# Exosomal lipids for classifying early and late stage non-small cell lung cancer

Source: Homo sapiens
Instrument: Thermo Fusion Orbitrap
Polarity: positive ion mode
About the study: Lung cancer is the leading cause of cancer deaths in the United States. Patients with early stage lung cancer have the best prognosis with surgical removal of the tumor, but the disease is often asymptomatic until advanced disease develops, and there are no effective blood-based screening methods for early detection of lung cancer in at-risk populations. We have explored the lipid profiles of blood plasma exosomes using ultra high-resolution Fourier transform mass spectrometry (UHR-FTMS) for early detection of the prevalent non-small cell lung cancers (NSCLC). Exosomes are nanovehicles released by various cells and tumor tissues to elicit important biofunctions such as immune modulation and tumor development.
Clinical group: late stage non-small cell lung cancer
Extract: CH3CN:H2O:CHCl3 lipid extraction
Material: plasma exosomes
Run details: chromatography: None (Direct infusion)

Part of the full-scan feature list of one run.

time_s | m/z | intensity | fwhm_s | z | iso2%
47 | 173.449 | 2.6e5 | 108 | - | -
68 | 371.316 | 8.2e4 | 27 | - | -
79 | 732.554 | 1.0e5 | 65 | - | -
79 | 851.546 | 1.0e5 | 32 | - | -
79 | 611.390 | 1.0e5 | 48 | - | -
79 | 464.303 | 9.8e4 | 70 | - | -
90 | 786.601 | 1.4e6 | 32 | - | -
90 | 692.634 | 9.5e4 | 32 | - | -
95 | 790.692 | 9.0e4 | 38 | - | -
106 | 881.756 | 2.9e5 | 22 | - | -
106 | 699.502 | 9.5e4 | 54 | - | -
106 | 475.297 | 8.7e4 | 48 | - | -
111 | 573.161 | 1.0e5 | 27 | - | -
127 | 351.243 | 1.0e5 | 54 | - | -
127 | 794.607 | 1.0e5 | 54 | - | -
133 | 932.726 | 1.4e5 | 118 | - | -
138 | 316.212 | 1.5e7 | 124 | - | -
138 | 874.786 | 1.9e6 | 48 | - | -
138 | 786.601 | 1.6e6 | 48 | - | -
138 | 604.370 | 8.2e5 | 436 | - | -
138 | 371.316 | 1.3e5 | 161 | - | -
138 | 293.191 | 1.3e5 | 183 | - | -
138 | 679.482 | 1.2e5 | 48 | - | -
138 | 442.336 | 1.2e5 | 75 | - | -
138 | 670.641 | 1.1e5 | 274 | - | -
138 | 895.758 | 1.1e5 | 97 | - | -
138 | 756.554 | 9.6e4 | 32 | - | -
143 | 738.647 | 1.2e5 | 247 | - | -
143 | 797.742 | 1.2e5 | 75 | - | -
143 | 665.606 | 1.1e5 | 75 | - | -
143 | 487.365 | 1.1e5 | 124 | - | -
143 | 474.286 | 9.3e4 | 54 | - | -
149 | 520.340 | 9.7e4 | 118 | - | -
149 | 591.430 | 9.7e4 | 65 | - | -
154 | 824.770 | 2.4e5 | 118 | - | -
154 | 906.847 | 1.3e5 | 291 | - | -
160 | 822.755 | 4.9e5 | 124 | - | -
160 | 406.785 | 1.1e5 | 91 | - | -
165 | 294.206 | 1.5e5 | 264 | - | -
165 | 499.807 | 1.3e5 | 54 | - | -
165 | 719.649 | 1.2e5 | 108 | - | -
165 | 202.107 | 1.2e5 | 113 | - | -
165 | 769.540 | 1.1e5 | 22 | - | -
165 | 897.731 | 1.1e5 | 32 | - | -
165 | 807.573 | 1.0e5 | 38 | - | -
165 | 603.341 | 1.0e5 | 43 | - | -
165 | 836.770 | 1.0e5 | 59 | - | -
165 | 465.218 | 8.8e4 | 70 | - | -
165 | 429.089 | 8.6e4 | 43 | - | -
176 | 468.246 | 1.6e5 | 59 | - | -
176 | 475.293 | 1.4e5 | 48 | - | -
176 | 692.625 | 1.1e5 | 75 | - | -
176 | 324.217 | 1.0e5 | 75 | - | -
197 | 874.786 | 2.2e6 | 32 | - | -
197 | 601.397 | 4.1e5 | 124 | - | -
197 | 812.616 | 3.4e5 | 54 | - | -
197 | 756.554 | 1.2e5 | 91 | - | -
197 | 704.578 | 1.1e5 | 65 | - | -
197 | 612.484 | 1.1e5 | 43 | - | -
197 | 752.565 | 1.1e5 | 43 | - | -
197 | 895.758 | 1.0e5 | 54 | - | -
197 | 696.475 | 9.4e4 | 70 | - | -
203 | 394.199 | 1.2e5 | 91 | - | -
203 | 853.805 | 1.1e5 | 48 | - | -
208 | 573.161 | 9.1e4 | 32 | - | -
224 | 874.786 | 2.2e6 | 27 | - | -
224 | 881.757 | 3.3e5 | 291 | - | -
224 | 468.247 | 1.4e5 | 91 | - | -
224 | 665.606 | 9.4e4 | 48 | - | -
230 | 316.212 | 1.6e7 | 258 | - | -
230 | 848.770 | 1.1e6 | 258 | - | -
230 | 569.460 | 3.4e5 | 27 | - | -
230 | 417.218 | 3.1e5 | 97 | - | -
230 | 824.770 | 2.3e5 | 38 | - | -
230 | 907.713 | 1.4e5 | 124 | - | -
230 | 518.404 | 1.3e5 | 43 | - | -
230 | 767.615 | 1.3e5 | 86 | - | -
230 | 347.226 | 1.3e5 | 135 | - | -
230 | 722.527 | 1.2e5 | 135 | - | -
230 | 460.269 | 1.1e5 | 27 | - | -
230 | 389.257 | 1.0e5 | 81 | - | -
230 | 828.590 | 1.0e5 | 48 | - | -
230 | 670.510 | 1.0e5 | 204 | - | -
230 | 472.275 | 1.0e5 | 59 | - | -
235 | 932.726 | 1.4e5 | 54 | - | -
235 | 560.328 | 1.3e5 | 86 | - | -
235 | 425.775 | 1.2e5 | 91 | - | -
235 | 474.289 | 1.2e5 | 124 | - | -
235 | 205.159 | 1.1e5 | 113 | - | -
235 | 788.500 | 1.1e5 | 75 | - | -
235 | 635.456 | 9.9e4 | 43 | - | -
235 | 253.180 | 9.7e4 | 54 | - | -
235 | 606.367 | 9.3e4 | 38 | - | -
240 | 283.175 | 1.0e5 | 54 | - | -
240 | 587.442 | 9.6e4 | 59 | - | -
246 | 569.460 | 3.0e5 | 27 | - | -
246 | 503.275 | 1.0e5 | 75 | - | -
246 | 236.177 | 9.8e4 | 38 | - | -
251 | 477.310 | 8.3e4 | 65 | - | -
256 | 641.149 | 1.1e5 | 129 | - | -
267 | 454.192 | 9.2e4 | 32 | - | -
278 | 569.460 | 2.8e5 | 32 | - | -
278 | 463.150 | 1.0e5 | 27 | - | -
278 | 412.767 | 9.6e4 | 43 | - | -
278 | 538.162 | 9.1e4 | 27 | - | -
283 | 719.649 | 1.3e5 | 183 | - | -
283 | 167.070 | 1.2e5 | 43 | - | -
283 | 356.069 | 1.1e5 | 113 | - | -
283 | 851.710 | 1.1e5 | 75 | - | -
283 | 321.315 | 1.1e5 | 221 | - | -
283 | 880.827 | 1.1e5 | 86 | - | -
283 | 301.202 | 1.1e5 | 65 | - | -
283 | 300.290 | 1.0e5 | 27 | - | -
283 | 573.161 | 9.2e4 | 65 | - | -
289 | 446.120 | 1.2e5 | 204 | - | -
289 | 429.248 | 8.4e4 | 43 | - | -
294 | 888.801 | 1.0e5 | 65 | - | -
300 | 417.218 | 2.4e5 | 48 | - | -
300 | 420.885 | 1.2e5 | 118 | - | -
310 | 485.388 | 1.1e5 | 86 | - | -
310 | 518.404 | 8.9e4 | 70 | - | -
310 | 469.183 | 8.8e4 | 97 | - | -
310 | 807.573 | 8.5e4 | 38 | - | -
321 | 569.460 | 3.0e5 | 48 | - | -
321 | 469.162 | 1.5e5 | 145 | - | -
321 | 643.380 | 1.2e5 | 59 | - | -
321 | 618.379 | 1.0e5 | 54 | - | -
321 | 236.177 | 1.0e5 | 32 | - | -
321 | 376.815 | 9.9e4 | 38 | - | -
326 | 793.711 | 1.2e5 | 161 | - | -
326 | 921.731 | 1.2e5 | 65 | - | -
326 | 205.159 | 1.2e5 | 108 | - | -
326 | 925.805 | 8.9e4 | 32 | - | -
337 | 483.218 | 1.5e5 | 156 | - | -
337 | 696.577 | 1.0e5 | 27 | - | -
337 | 679.482 | 9.8e4 | 81 | - | -
343 | 864.802 | 9.4e4 | 38 | - | -
348 | 474.288 | 1.1e5 | 86 | - | -
353 | 253.180 | 1.2e5 | 108 | - | -
353 | 896.719 | 1.1e5 | 108 | - | -
353 | 406.785 | 1.1e5 | 86 | - | -
353 | 853.805 | 1.0e5 | 113 | - | -
353 | 671.471 | 9.6e4 | 48 | - | -
353 | 454.192 | 8.2e4 | 59 | - | -
359 | 874.786 | 1.9e6 | 161 | - | -
359 | 193.122 | 1.6e6 | 145 | - | -
359 | 786.601 | 1.6e6 | 118 | - | -
359 | 279.232 | 1.5e6 | 135 | - | -
359 | 220.178 | 7.9e5 | 194 | - | -
359 | 221.154 | 7.2e5 | 145 | - | -
359 | 251.201 | 5.1e5 | 135 | - | -
359 | 209.117 | 3.1e5 | 97 | - | -
359 | 687.548 | 3.1e5 | 167 | - | -
359 | 812.616 | 2.5e5 | 43 | - | -
359 | 428.255 | 2.2e5 | 161 | - | -
359 | 283.190 | 1.8e5 | 129 | - | -
359 | 897.731 | 1.7e5 | 135 | - | -
359 | 499.807 | 1.4e5 | 38 | - | -
359 | 225.112 | 1.4e5 | 97 | - | -
359 | 222.143 | 1.3e5 | 86 | - | -
359 | 568.367 | 1.3e5 | 27 | - | -
359 | 293.191 | 1.2e5 | 210 | - | -
359 | 472.275 | 1.2e5 | 32 | - | -
359 | 317.324 | 1.1e5 | 226 | - | -
359 | 758.222 | 1.1e5 | 215 | - | -
359 | 389.257 | 1.1e5 | 75 | - | -
359 | 635.456 | 1.1e5 | 86 | - | -
359 | 895.758 | 1.1e5 | 172 | - | -
359 | 458.348 | 1.0e5 | 43 | - | -
359 | 347.226 | 1.0e5 | 97 | - | -
359 | 454.171 | 9.7e4 | 97 | - | -
359 | 300.290 | 9.4e4 | 156 | - | -
359 | 487.365 | 9.0e4 | 75 | - | -
364 | 784.585 | 7.2e5 | 27 | - | -
364 | 255.159 | 2.7e5 | 156 | - | -
364 | 223.133 | 1.4e5 | 210 | - | -
364 | 271.154 | 1.4e5 | 102 | - | -
364 | 468.247 | 1.2e5 | 81 | - | -
364 | 702.413 | 1.1e5 | 81 | - | -
364 | 698.541 | 1.1e5 | 102 | - | -
369 | 161.096 | 2.1e5 | 75 | - | -
369 | 239.128 | 1.5e5 | 172 | - | -
369 | 776.599 | 1.0e5 | 102 | - | -
375 | 429.248 | 1.1e5 | 118 | - | -
386 | 824.770 | 2.7e5 | 215 | - | -
386 | 895.715 | 1.9e5 | 140 | - | -
386 | 180.138 | 1.8e5 | 226 | - | -
386 | 688.551 | 1.8e5 | 237 | - | -
386 | 194.126 | 1.7e5 | 118 | - | -
386 | 217.159 | 1.6e5 | 231 | - | -
386 | 446.238 | 1.5e5 | 75 | - | -
386 | 186.222 | 1.4e5 | 118 | - | -
386 | 541.348 | 1.3e5 | 355 | - | -
386 | 773.443 | 1.2e5 | 172 | - | -
386 | 684.203 | 1.2e5 | 323 | - | -
386 | 535.344 | 1.2e5 | 269 | - | -
386 | 236.177 | 1.1e5 | 43 | - | -
386 | 241.143 | 1.1e5 | 129 | - | -
386 | 222.157 | 1.1e5 | 38 | - | -
386 | 587.442 | 1.1e5 | 59 | - | -
